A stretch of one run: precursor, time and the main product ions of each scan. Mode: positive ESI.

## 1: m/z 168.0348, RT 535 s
data <- data.frame(mass_to_charge = c(82.028, 84.053, 108.998, 124.086, 125.071, 125.087, 127.084, 128.018, 150.064, 151.011, 151.089, 152.016, 161.018, 168.039),
  intensity = c(6, 11, 6, 17, 7, 8, 6, 11, 15, 100, 8, 7, 9, 28))

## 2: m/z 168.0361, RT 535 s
data <- data.frame(mass_to_charge = c(82.023, 85.044, 89.060, 93.068, 109.008, 110.011, 111.041, 111.079, 125.090, 126.071, 141.100, 150.013, 150.062, 150.102, 151.012, 151.091, 152.017, 168.038),
  intensity = c(5, 6, 6, 7, 5, 5, 4, 5, 20, 6, 7, 6, 14, 13, 100, 5, 14, 68))

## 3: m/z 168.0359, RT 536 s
data <- data.frame(mass_to_charge = c(85.044, 94.916, 95.052, 97.081, 107.072, 107.963, 109.002, 109.065, 124.090, 127.051, 140.089, 149.087, 150.061, 151.012, 151.099, 152.014, 156.998, 168.039),
  intensity = c(7, 6, 7, 23, 10, 5, 6, 13, 13, 7, 7, 5, 16, 100, 20, 12, 5, 59))

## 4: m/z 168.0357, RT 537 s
data <- data.frame(mass_to_charge = c(82.026, 84.970, 89.062, 107.035, 108.996, 111.062, 123.090, 124.088, 125.085, 126.065, 126.100, 135.099, 140.106, 149.019, 150.057, 150.079, 151.011, 168.037),
  intensity = c(12, 16, 32, 11, 9, 9, 14, 19, 33, 9, 14, 14, 8, 10, 10, 11, 100, 43))

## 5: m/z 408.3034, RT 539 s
data <- data.frame(mass_to_charge = c(81.020, 94.027, 108.042, 136.074, 150.087, 164.104, 178.117, 192.136, 206.150, 221.173, 222.181, 236.160, 248.158, 250.176, 251.181, 266.171, 362.302, 406.288),
  intensity = c(22, 11, 4, 5, 9, 10, 9, 6, 12, 38, 9, 41, 9, 100, 16, 31, 9, 7))

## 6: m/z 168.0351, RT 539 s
data <- data.frame(mass_to_charge = c(82.031, 84.024, 107.064, 112.091, 123.056, 123.078, 124.088, 125.091, 149.097, 151.012, 152.009, 168.036),
  intensity = c(9, 6, 5, 6, 4, 6, 11, 18, 7, 100, 6, 43))

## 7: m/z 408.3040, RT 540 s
data <- data.frame(mass_to_charge = c(81.020, 94.027, 150.087, 164.104, 178.118, 192.137, 206.150, 220.165, 221.173, 222.180, 236.160, 237.166, 250.176, 251.179, 266.171, 267.176, 362.299, 406.291),
  intensity = c(21, 8, 7, 7, 11, 8, 10, 8, 40, 12, 34, 6, 100, 15, 33, 7, 11, 9))

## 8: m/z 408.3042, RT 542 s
data <- data.frame(mass_to_charge = c(81.021, 94.028, 122.058, 150.088, 164.104, 178.119, 192.134, 206.150, 220.166, 221.173, 222.179, 236.160, 237.164, 250.176, 251.179, 266.170, 362.303, 406.291),
  intensity = c(16, 9, 6, 6, 8, 8, 8, 15, 7, 42, 12, 34, 6, 100, 15, 32, 9, 13))

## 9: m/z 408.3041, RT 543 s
data <- data.frame(mass_to_charge = c(81.021, 94.028, 108.042, 150.089, 164.103, 178.120, 191.145, 192.138, 206.151, 220.165, 221.173, 222.181, 236.161, 250.176, 251.181, 266.169, 362.302, 406.288),
  intensity = c(21, 8, 5, 9, 8, 11, 5, 8, 10, 6, 40, 13, 26, 100, 15, 32, 11, 11))

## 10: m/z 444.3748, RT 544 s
data <- data.frame(mass_to_charge = c(81.072, 107.088, 119.088, 135.116, 149.130, 163.147, 173.136, 179.142, 209.175, 210.166, 211.169, 228.194, 244.195, 275.238, 409.345, 425.339, 429.345, 442.377),
  intensity = c(39, 42, 24, 46, 43, 80, 100, 24, 65, 25, 38, 68, 67, 55, 27, 37, 32, 37))

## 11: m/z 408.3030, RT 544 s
data <- data.frame(mass_to_charge = c(81.020, 94.029, 95.040, 150.090, 164.104, 178.119, 206.147, 220.166, 221.175, 222.177, 236.162, 248.161, 250.178, 251.183, 252.181, 266.173, 362.298, 406.296),
  intensity = c(14, 7, 8, 15, 17, 20, 12, 7, 65, 15, 28, 17, 100, 22, 11, 29, 9, 16))

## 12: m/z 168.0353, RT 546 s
data <- data.frame(mass_to_charge = c(89.060, 105.037, 109.079, 111.010, 111.931, 124.091, 125.058, 125.081, 126.072, 139.096, 150.065, 150.095, 151.013, 151.060, 151.098, 151.116, 152.014, 168.038),
  intensity = c(10, 8, 10, 9, 8, 9, 6, 27, 8, 6, 4, 13, 100, 5, 17, 7, 7, 90))

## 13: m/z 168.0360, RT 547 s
data <- data.frame(mass_to_charge = c(83.065, 96.010, 109.071, 124.095, 124.907, 125.069, 125.090, 125.107, 127.056, 133.088, 139.100, 141.063, 149.078, 150.110, 151.011, 151.097, 152.011, 168.039),
  intensity = c(9, 7, 7, 5, 8, 12, 12, 7, 7, 6, 6, 5, 7, 13, 100, 24, 12, 71))

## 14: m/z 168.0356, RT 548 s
data <- data.frame(mass_to_charge = c(84.044, 85.044, 109.004, 109.077, 110.009, 112.896, 123.059, 124.080, 125.094, 126.065, 139.096, 150.066, 150.096, 151.013, 151.093, 152.071, 168.036),
  intensity = c(8, 8, 6, 5, 7, 8, 5, 6, 15, 12, 7, 9, 6, 100, 11, 7, 58))

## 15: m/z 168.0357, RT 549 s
data <- data.frame(mass_to_charge = c(79.058, 109.039, 110.044, 110.069, 122.066, 124.089, 125.088, 126.089, 149.063, 151.012, 151.055, 151.094, 152.010, 152.085, 168.036),
  intensity = c(9, 5, 6, 8, 7, 26, 22, 6, 6, 100, 5, 26, 14, 6, 61))

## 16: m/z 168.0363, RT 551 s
data <- data.frame(mass_to_charge = c(77.943, 82.026, 84.064, 105.909, 107.967, 109.012, 109.063, 109.104, 120.977, 124.084, 125.079, 125.111, 150.063, 150.099, 151.012, 151.098, 152.102, 168.037),
  intensity = c(7, 5, 4, 5, 5, 5, 16, 5, 7, 8, 22, 5, 17, 5, 100, 10, 5, 53))

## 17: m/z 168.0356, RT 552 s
data <- data.frame(mass_to_charge = c(85.044, 88.033, 96.088, 109.002, 109.070, 124.044, 124.099, 125.092, 127.055, 136.912, 138.092, 150.064, 151.009, 151.050, 151.079, 151.096, 152.010, 168.038),
  intensity = c(17, 10, 11, 8, 35, 10, 11, 18, 8, 10, 9, 28, 76, 11, 21, 9, 11, 100))

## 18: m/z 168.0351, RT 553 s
data <- data.frame(mass_to_charge = c(95.086, 104.062, 109.000, 109.014, 110.082, 112.068, 120.117, 124.093, 125.078, 125.875, 133.972, 150.045, 150.089, 151.010, 151.047),
  intensity = c(7, 6, 5, 6, 7, 5, 4, 7, 10, 6, 5, 6, 4, 100, 5))

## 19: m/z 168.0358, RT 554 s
data <- data.frame(mass_to_charge = c(76.960, 89.066, 108.103, 109.018, 109.035, 123.079, 125.069, 125.090, 126.076, 127.051, 140.129, 141.088, 142.976, 151.009, 151.035, 151.098, 152.018, 168.035),
  intensity = c(9, 8, 10, 13, 8, 22, 9, 16, 9, 9, 7, 8, 9, 100, 9, 27, 12, 42))

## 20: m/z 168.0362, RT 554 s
data <- data.frame(mass_to_charge = c(82.028, 91.912, 107.969, 108.998, 109.012, 109.063, 123.081, 124.088, 125.091, 126.065, 127.089, 129.089, 139.112, 150.064, 150.089, 151.010, 168.039),
  intensity = c(8, 5, 7, 4, 6, 14, 6, 12, 16, 8, 6, 5, 7, 5, 6, 100, 24))

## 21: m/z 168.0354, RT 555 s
data <- data.frame(mass_to_charge = c(81.069, 83.048, 84.959, 99.054, 107.973, 108.047, 109.068, 110.036, 116.110, 125.087, 126.054, 133.062, 136.963, 150.989, 151.010, 151.089, 152.078, 168.035),
  intensity = c(5, 6, 6, 4, 6, 7, 7, 6, 7, 30, 8, 5, 6, 8, 100, 6, 6, 20))

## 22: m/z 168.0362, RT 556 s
data <- data.frame(mass_to_charge = c(89.062, 93.076, 94.972, 108.998, 109.041, 121.100, 125.109, 126.085, 127.071, 133.083, 139.067, 140.094, 141.058, 150.064, 150.094, 151.013, 152.132, 168.036),
  intensity = c(7, 8, 10, 18, 7, 13, 8, 8, 5, 9, 7, 10, 8, 5, 15, 100, 9, 58))

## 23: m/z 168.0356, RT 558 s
data <- data.frame(mass_to_charge = c(79.046, 82.027, 89.060, 108.002, 109.002, 124.086, 125.085, 126.098, 126.928, 151.012, 151.098, 158.836, 168.037),
  intensity = c(8, 8, 10, 6, 11, 5, 6, 5, 5, 100, 11, 4, 37))

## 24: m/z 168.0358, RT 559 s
data <- data.frame(mass_to_charge = c(85.042, 95.067, 108.996, 116.106, 124.088, 125.080, 126.056, 126.083, 127.053, 149.046, 150.069, 151.011, 151.099, 151.997, 152.014, 168.039),
  intensity = c(13, 12, 7, 14, 28, 45, 9, 18, 14, 12, 28, 100, 10, 10, 14, 65))

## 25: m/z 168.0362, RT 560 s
data <- data.frame(mass_to_charge = c(109.063, 125.094, 126.049, 151.013, 151.087, 151.114, 152.094, 168.035),
  intensity = c(10, 11, 5, 100, 11, 5, 7, 14))

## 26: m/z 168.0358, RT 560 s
data <- data.frame(mass_to_charge = c(109.068, 111.047, 125.090, 150.060, 151.012, 151.096, 168.038),
  intensity = c(5, 4, 12, 4, 100, 8, 26))

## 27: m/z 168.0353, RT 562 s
data <- data.frame(mass_to_charge = c(84.937, 108.983, 109.001, 109.039, 109.070, 123.083, 125.100, 126.076, 127.051, 139.101, 142.115, 151.012, 151.082, 151.116, 152.004, 158.804, 168.038),
  intensity = c(4, 4, 12, 11, 9, 4, 5, 5, 5, 4, 4, 100, 6, 5, 6, 5, 42))

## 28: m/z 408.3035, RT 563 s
data <- data.frame(mass_to_charge = c(81.020, 94.027, 108.044, 136.075, 150.091, 164.104, 178.119, 192.137, 206.152, 220.166, 221.174, 222.182, 236.161, 248.161, 250.176, 251.178, 266.171, 362.303),
  intensity = c(13, 11, 5, 5, 8, 10, 15, 7, 12, 12, 47, 12, 36, 11, 100, 15, 23, 13))

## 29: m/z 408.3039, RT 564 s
data <- data.frame(mass_to_charge = c(81.021, 94.028, 108.043, 136.073, 150.090, 164.104, 178.122, 192.137, 206.151, 220.168, 221.174, 222.182, 236.162, 237.165, 250.177, 251.180, 266.171, 362.299),
  intensity = c(13, 7, 6, 6, 9, 12, 14, 7, 17, 9, 43, 6, 37, 6, 100, 10, 19, 8))

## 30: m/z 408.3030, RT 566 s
data <- data.frame(mass_to_charge = c(81.021, 94.029, 108.042, 136.073, 150.089, 164.103, 178.119, 192.135, 206.152, 220.167, 221.175, 222.181, 236.160, 237.164, 250.177, 251.179, 266.170, 362.301),
  intensity = c(17, 12, 5, 8, 11, 11, 9, 11, 10, 11, 46, 10, 49, 6, 100, 17, 26, 8))

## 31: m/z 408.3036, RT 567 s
data <- data.frame(mass_to_charge = c(81.022, 94.028, 136.074, 150.085, 164.104, 178.118, 192.136, 206.150, 220.165, 221.173, 222.174, 236.161, 248.163, 250.176, 251.178, 266.168, 294.171, 362.304),
  intensity = c(15, 16, 9, 10, 19, 11, 13, 17, 14, 57, 8, 50, 5, 100, 15, 25, 7, 6))

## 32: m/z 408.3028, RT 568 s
data <- data.frame(mass_to_charge = c(81.023, 94.026, 136.074, 178.119, 192.136, 206.151, 220.170, 221.173, 222.176, 236.160, 237.171, 241.121, 250.175, 251.176, 252.179, 266.170, 362.298, 363.307),
  intensity = c(10, 6, 5, 6, 5, 21, 12, 36, 8, 39, 6, 5, 100, 7, 5, 24, 7, 6))

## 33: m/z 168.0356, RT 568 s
data <- data.frame(mass_to_charge = c(107.045, 109.000, 109.046, 109.062, 113.861, 123.079, 124.091, 125.989, 126.051, 126.075, 126.092, 131.084, 133.082, 141.107, 150.062, 151.014, 151.091, 168.036),
  intensity = c(10, 9, 10, 9, 7, 7, 10, 10, 8, 18, 14, 7, 15, 8, 7, 100, 15, 47))

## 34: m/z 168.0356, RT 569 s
data <- data.frame(mass_to_charge = c(81.057, 81.073, 82.032, 95.054, 108.056, 108.998, 110.067, 110.096, 111.045, 117.102, 124.086, 126.068, 126.090, 150.072, 151.013, 151.098, 152.013, 168.038),
  intensity = c(6, 7, 8, 6, 7, 7, 7, 6, 8, 8, 6, 10, 14, 10, 100, 27, 11, 53))

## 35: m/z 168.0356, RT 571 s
data <- data.frame(mass_to_charge = c(79.090, 89.064, 90.880, 108.080, 109.066, 111.081, 125.080, 126.007, 126.049, 126.065, 132.090, 150.072, 151.012, 151.094, 152.080, 168.037),
  intensity = c(6, 7, 7, 6, 8, 8, 5, 5, 5, 5, 5, 8, 100, 8, 5, 51))

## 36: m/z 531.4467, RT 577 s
data <- data.frame(mass_to_charge = c(83.050, 121.104, 137.137, 211.151, 267.180, 267.216, 277.155, 295.170, 297.177, 313.181, 337.183, 355.190, 455.340, 456.349, 469.362, 470.368, 471.365, 529.311),
  intensity = c(22, 18, 20, 20, 29, 17, 20, 100, 17, 31, 26, 27, 18, 16, 67, 36, 19, 16))

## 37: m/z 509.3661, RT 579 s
data <- data.frame(mass_to_charge = c(83.023, 248.127, 266.138, 322.200, 323.205, 449.338, 450.342, 451.343, 467.349, 468.350, 469.364, 509.368),
  intensity = c(19, 18, 11, 31, 5, 100, 32, 6, 33, 9, 4, 7))

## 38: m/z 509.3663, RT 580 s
data <- data.frame(mass_to_charge = c(83.024, 248.127, 266.136, 322.200, 449.338, 450.341, 451.343, 467.348, 468.351, 509.366),
  intensity = c(13, 6, 4, 19, 100, 35, 8, 35, 10, 6))

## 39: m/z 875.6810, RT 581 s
data <- data.frame(mass_to_charge = c(449.339, 450.342, 467.349, 468.352, 875.689),
  intensity = c(100, 31, 32, 11, 9))

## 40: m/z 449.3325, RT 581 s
data <- data.frame(mass_to_charge = c(107.084, 123.082, 133.100, 145.100, 147.117, 148.125, 161.129, 189.158, 208.212, 307.257, 411.361, 412.366, 413.335, 413.368, 415.353, 429.368, 430.378, 433.369),
  intensity = c(16, 8, 19, 6, 10, 8, 7, 6, 12, 22, 100, 45, 11, 14, 9, 64, 30, 8))

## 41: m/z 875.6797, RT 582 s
data <- data.frame(mass_to_charge = c(449.339, 450.341, 451.344, 467.349, 468.353, 875.689),
  intensity = c(100, 34, 5, 34, 10, 10))

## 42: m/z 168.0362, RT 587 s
data <- data.frame(mass_to_charge = c(89.075, 107.052, 108.064, 110.069, 124.090, 125.082, 126.060, 127.098, 135.946, 137.017, 141.055, 150.063, 151.013, 151.096, 168.036),
  intensity = c(8, 5, 5, 9, 13, 37, 12, 6, 6, 4, 7, 16, 100, 27, 17))

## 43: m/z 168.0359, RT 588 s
data <- data.frame(mass_to_charge = c(84.060, 99.044, 108.996, 110.071, 125.091, 127.011, 144.124, 150.065, 151.010, 151.062, 151.095, 152.014, 168.036),
  intensity = c(11, 5, 6, 4, 19, 4, 4, 4, 100, 5, 11, 11, 25))

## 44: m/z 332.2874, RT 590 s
data <- data.frame(mass_to_charge = c(83.017, 90.057, 95.087, 105.033, 135.003, 149.058, 150.063, 207.229, 210.895, 232.931, 241.215, 267.912, 283.030, 285.963, 290.951, 310.066, 313.298, 332.292),
  intensity = c(1, 1, 2, 2, 3, 26, 3, 2, 3, 2, 2, 3, 2, 1, 2, 2, 1, 100))

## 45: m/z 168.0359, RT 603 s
data <- data.frame(mass_to_charge = c(85.053, 109.001, 110.069, 111.054, 124.088, 125.069, 125.089, 126.066, 126.096, 133.099, 150.901, 151.011, 151.038, 151.100, 152.015, 168.036),
  intensity = c(6, 13, 9, 6, 6, 4, 7, 7, 5, 4, 6, 100, 10, 11, 9, 30))

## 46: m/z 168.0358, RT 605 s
data <- data.frame(mass_to_charge = c(89.065, 107.037, 108.998, 109.085, 125.087, 126.058, 127.076, 128.075, 150.104, 151.010, 151.091, 152.004, 152.021, 168.038),
  intensity = c(11, 5, 11, 6, 12, 5, 6, 5, 5, 100, 6, 5, 7, 48))

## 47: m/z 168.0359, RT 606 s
data <- data.frame(mass_to_charge = c(89.058, 93.896, 97.101, 109.000, 109.066, 110.092, 124.088, 125.062, 125.091, 141.074, 150.058, 150.923, 151.011, 151.101, 152.039, 152.112, 168.037),
  intensity = c(5, 8, 4, 5, 5, 5, 14, 8, 11, 5, 18, 4, 100, 10, 6, 6, 51))

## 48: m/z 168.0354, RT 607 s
data <- data.frame(mass_to_charge = c(82.028, 99.048, 107.050, 107.085, 109.072, 117.936, 123.043, 123.092, 125.086, 126.090, 150.064, 151.010, 151.044, 151.074, 151.103, 152.014, 153.102, 168.036),
  intensity = c(7, 6, 4, 5, 14, 4, 7, 5, 12, 8, 8, 100, 11, 5, 5, 5, 8, 26))

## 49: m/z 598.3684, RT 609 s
data <- data.frame(mass_to_charge = c(83.052, 189.093, 191.107, 223.147, 224.150, 237.133, 239.140, 251.181, 255.175, 261.159, 269.190, 279.172, 280.178, 297.182, 298.186, 381.240, 382.246, 399.255),
  intensity = c(35, 6, 9, 24, 7, 6, 13, 13, 13, 6, 16, 100, 29, 85, 17, 15, 6, 11))

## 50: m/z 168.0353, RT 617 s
data <- data.frame(mass_to_charge = c(73.071, 79.056, 107.083, 109.002, 109.075, 110.061, 125.060, 125.088, 126.073, 140.108, 150.067, 151.012, 151.084, 152.010, 168.037),
  intensity = c(5, 4, 9, 4, 8, 11, 5, 16, 6, 5, 12, 100, 4, 10, 35))

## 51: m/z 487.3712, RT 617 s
data <- data.frame(mass_to_charge = c(147.116, 151.111, 161.131, 173.130, 175.145, 205.192, 381.350, 382.351, 409.344, 410.349, 411.350, 427.357),
  intensity = c(18, 5, 5, 7, 5, 5, 25, 10, 100, 28, 5, 6))

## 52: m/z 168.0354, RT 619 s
data <- data.frame(mass_to_charge = c(89.055, 109.001, 109.065, 110.004, 111.080, 125.079, 125.113, 126.076, 129.896, 141.088, 149.100, 150.076, 150.903, 151.010, 151.096, 151.113, 154.062, 168.037),
  intensity = c(9, 15, 14, 9, 9, 15, 10, 9, 6, 10, 21, 9, 7, 100, 7, 11, 8, 95))

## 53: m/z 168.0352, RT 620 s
data <- data.frame(mass_to_charge = c(83.063, 109.004, 125.085, 126.087, 133.090, 150.064, 150.086, 151.010, 151.093, 152.011, 168.036),
  intensity = c(5, 12, 26, 6, 10, 7, 6, 84, 8, 6, 100))

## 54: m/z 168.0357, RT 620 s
data <- data.frame(mass_to_charge = c(81.071, 82.026, 86.027, 89.064, 106.062, 108.999, 109.072, 125.082, 126.022, 149.092, 150.098, 151.012, 151.086, 152.008, 152.075, 152.092, 168.038),
  intensity = c(6, 5, 7, 7, 7, 6, 10, 14, 6, 5, 4, 100, 12, 9, 4, 6, 54))

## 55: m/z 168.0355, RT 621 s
data <- data.frame(mass_to_charge = c(105.076, 109.004, 109.047, 121.082, 124.087, 126.067, 126.091, 142.922, 149.097, 150.047, 150.064, 151.010, 151.095, 151.121, 152.014, 152.090, 168.037),
  intensity = c(11, 6, 9, 6, 7, 13, 7, 5, 8, 9, 6, 100, 25, 8, 16, 10, 93))

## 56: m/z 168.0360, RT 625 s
data <- data.frame(mass_to_charge = c(82.033, 95.050, 109.083, 115.059, 121.082, 124.083, 124.110, 125.080, 125.116, 148.091, 150.067, 151.012, 151.096, 151.123, 152.071, 152.102, 152.959, 168.037),
  intensity = c(9, 6, 5, 7, 5, 15, 11, 6, 6, 6, 6, 100, 29, 5, 6, 7, 6, 35))

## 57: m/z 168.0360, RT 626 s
data <- data.frame(mass_to_charge = c(99.056, 109.001, 122.086, 125.093, 126.055, 126.081, 139.103, 141.141, 149.083, 150.062, 151.012, 151.092, 152.105, 168.037),
  intensity = c(17, 31, 11, 36, 32, 13, 10, 13, 11, 26, 77, 100, 15, 99))

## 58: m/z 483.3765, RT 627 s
data <- data.frame(mass_to_charge = c(83.025, 133.087, 146.059, 149.104, 149.131, 173.141, 224.059, 233.185, 329.241, 340.207, 343.272, 397.264, 449.334, 463.355, 465.293, 465.329, 481.366, 483.381),
  intensity = c(1, 1, 1, 1, 1, 1, 1, 1, 3, 1, 1, 1, 1, 2, 1, 2, 19, 100))

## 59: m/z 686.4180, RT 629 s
data <- data.frame(mass_to_charge = c(193.158, 194.162, 265.158, 275.141, 293.153, 294.155, 311.164, 312.167, 381.207, 503.315, 504.319),
  intensity = c(65, 10, 7, 8, 100, 22, 21, 4, 8, 20, 7))

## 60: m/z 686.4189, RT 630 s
data <- data.frame(mass_to_charge = c(193.158, 194.161, 265.157, 275.140, 293.153, 294.156, 311.164, 312.166, 381.205, 503.315, 504.316),
  intensity = c(63, 8, 7, 8, 100, 20, 21, 5, 9, 22, 7))

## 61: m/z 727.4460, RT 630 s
data <- data.frame(mass_to_charge = c(147.058, 193.157, 194.157, 265.150, 266.945, 278.997, 283.170, 284.248, 293.152, 294.153, 294.182, 311.165, 346.159, 364.174, 364.227, 381.205, 503.328, 691.486),
  intensity = c(4, 42, 4, 6, 5, 5, 5, 4, 100, 12, 6, 15, 6, 4, 5, 8, 9, 5))

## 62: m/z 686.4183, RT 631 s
data <- data.frame(mass_to_charge = c(193.158, 194.161, 225.125, 265.156, 275.141, 293.153, 294.156, 311.161, 312.166, 381.205, 503.314, 504.317, 521.326),
  intensity = c(60, 9, 4, 6, 8, 100, 23, 20, 5, 10, 23, 9, 4))

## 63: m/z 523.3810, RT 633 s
data <- data.frame(mass_to_charge = c(83.023, 463.352, 464.355, 465.359, 481.363, 482.369, 521.352, 523.379),
  intensity = c(18, 100, 42, 5, 37, 17, 4, 10))

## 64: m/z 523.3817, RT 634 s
data <- data.frame(mass_to_charge = c(83.023, 463.353, 464.358, 465.359, 481.365, 482.365, 523.374),
  intensity = c(17, 100, 33, 5, 35, 13, 5))

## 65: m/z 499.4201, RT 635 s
data <- data.frame(mass_to_charge = c(95.050, 161.126, 173.094, 279.153, 332.173, 350.180, 421.347, 423.319, 423.349, 439.359, 441.380, 480.322, 481.380, 482.364, 483.385, 497.284, 497.382, 499.424),
  intensity = c(46, 47, 33, 42, 64, 61, 34, 38, 46, 52, 52, 34, 68, 84, 100, 35, 70, 98))

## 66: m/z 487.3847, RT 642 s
data <- data.frame(mass_to_charge = c(259.206, 409.346, 410.349, 427.357, 428.359, 429.366, 449.339, 467.348),
  intensity = c(5, 17, 5, 100, 32, 7, 4, 4))

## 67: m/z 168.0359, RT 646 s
data <- data.frame(mass_to_charge = c(89.062, 109.000, 109.037, 111.100, 122.066, 123.089, 125.082, 125.986, 126.065, 127.091, 150.962, 151.010, 151.042, 151.094, 152.014, 168.036),
  intensity = c(12, 7, 6, 7, 6, 5, 14, 6, 12, 5, 6, 100, 9, 6, 4, 49))

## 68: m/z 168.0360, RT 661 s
data <- data.frame(mass_to_charge = c(82.026, 89.056, 108.045, 110.056, 110.096, 121.104, 124.087, 125.082, 139.093, 141.062, 146.095, 150.067, 151.009, 151.030, 151.101, 152.004, 152.041, 168.037),
  intensity = c(9, 9, 10, 8, 9, 8, 23, 23, 9, 7, 9, 31, 72, 13, 15, 9, 11, 100))

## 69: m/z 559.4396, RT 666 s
data <- data.frame(mass_to_charge = c(123.117, 133.099, 147.114, 149.131, 151.116, 161.129, 173.137, 175.148, 319.262, 395.364, 423.363, 424.361, 441.368, 483.390, 501.393),
  intensity = c(5, 4, 6, 4, 6, 6, 4, 7, 33, 9, 100, 20, 12, 11, 9))

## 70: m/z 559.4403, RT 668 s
data <- data.frame(mass_to_charge = c(109.105, 147.117, 149.130, 159.115, 163.145, 319.259, 320.263, 395.361, 423.361, 424.364, 441.370, 483.387, 497.389, 501.397),
  intensity = c(6, 9, 4, 6, 4, 34, 4, 10, 100, 16, 13, 9, 4, 7))

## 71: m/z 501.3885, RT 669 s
data <- data.frame(mass_to_charge = c(125.132, 147.117, 161.131, 173.132, 395.366, 396.370, 423.362, 424.366, 425.368, 441.373),
  intensity = c(6, 12, 4, 6, 18, 6, 100, 36, 6, 9))

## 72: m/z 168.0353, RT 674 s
data <- data.frame(mass_to_charge = c(89.062, 108.006, 109.077, 112.047, 122.104, 124.092, 125.085, 127.080, 139.086, 150.067, 151.012, 151.094, 152.016),
  intensity = c(9, 8, 8, 7, 9, 15, 25, 7, 5, 9, 100, 15, 5))

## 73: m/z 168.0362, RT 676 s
data <- data.frame(mass_to_charge = c(85.040, 86.103, 93.068, 108.041, 109.000, 109.039, 109.079, 125.067, 125.082, 126.080, 141.065, 150.064, 150.096, 150.896, 151.013, 151.092, 152.075, 168.038),
  intensity = c(4, 7, 6, 6, 6, 6, 8, 20, 20, 8, 7, 7, 7, 5, 100, 41, 5, 73))

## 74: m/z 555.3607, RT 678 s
data <- data.frame(mass_to_charge = c(397.266, 423.285, 424.291, 425.293, 465.298, 466.306, 479.313, 480.318, 481.318, 497.324, 498.327, 555.366),
  intensity = c(5, 100, 37, 4, 27, 12, 19, 16, 4, 22, 4, 15))

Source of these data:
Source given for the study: eudicotyledons
MS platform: Maxis II q-TOF
Study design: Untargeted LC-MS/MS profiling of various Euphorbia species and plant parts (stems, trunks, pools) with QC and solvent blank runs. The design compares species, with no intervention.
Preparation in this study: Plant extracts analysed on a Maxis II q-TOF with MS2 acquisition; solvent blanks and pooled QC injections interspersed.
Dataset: Various plant parts
Keywords: Euphorbia, LC-MS
